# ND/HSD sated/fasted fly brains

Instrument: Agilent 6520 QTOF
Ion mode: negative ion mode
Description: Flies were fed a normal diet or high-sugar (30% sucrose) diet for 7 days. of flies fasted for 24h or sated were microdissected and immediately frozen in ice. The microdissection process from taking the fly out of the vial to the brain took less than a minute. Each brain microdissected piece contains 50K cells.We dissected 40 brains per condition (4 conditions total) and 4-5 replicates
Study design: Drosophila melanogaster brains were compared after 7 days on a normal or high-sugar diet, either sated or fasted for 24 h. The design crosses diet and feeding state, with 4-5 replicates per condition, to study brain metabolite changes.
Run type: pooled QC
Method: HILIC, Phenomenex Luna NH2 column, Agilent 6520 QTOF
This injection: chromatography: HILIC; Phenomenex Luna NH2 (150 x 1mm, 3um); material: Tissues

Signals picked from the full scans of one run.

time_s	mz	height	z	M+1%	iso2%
90	208.934	3.7e3	-	-	-
94	248.973	4.9e3	-	-	-
95	623.572	2.1e4	-	-	-
95	651.603	1.6e4	1	52	14
95	595.540	7.5e3	-	-	-
98	624.567	1.4e4	-	-	-
98	596.534	5.8e3	-	-	-
98	625.562	4.6e3	1	58	-
98	698.407	2.8e3	-	-	-
98	285.099	2.6e3	-	-	-
99	696.315	1.7e4	-	-	-
99	447.134	2.5e3	1	32	-
100	697.295	2.7e4	1	33	8
100	424.330	3.0e3	-	-	-
101	564.541	1.8e4	1	37	20
101	564.344	9.6e3	1	39	9
101	591.582	9.6e3	1	50	-
101	423.327	6.4e3	-	-	-
101	580.339	5.3e3	1	44	-
102	336.327	3.2e4	1	26	4
102	563.551	1.6e4	-	-	-
102	205.159	1.2e4	-	-	-
102	536.510	1.0e4	1	29	21
102	535.519	7.3e3	-	-	-
102	283.272	6.5e3	-	-	-
103	280.265	3.1e5	1	20	-
103	600.518	2.0e4	1	56	48
103	282.277	1.8e4	-	-	-
103	599.528	1.4e4	-	-	-
103	300.270	1.1e4	1	21	-
103	572.486	1.1e4	1	59	50
103	627.558	8.4e3	-	-	-
103	426.358	5.1e3	1	32	-
103	366.338	4.6e3	1	27	-
103	629.556	4.4e3	1	44	12
103	308.296	3.7e3	1	30	-
103	253.215	3.1e3	-	-	-
103	402.314	3.0e3	1	38	-
104	278.249	4.1e4	-	-	-
104	671.266	8.3e3	1	42	44
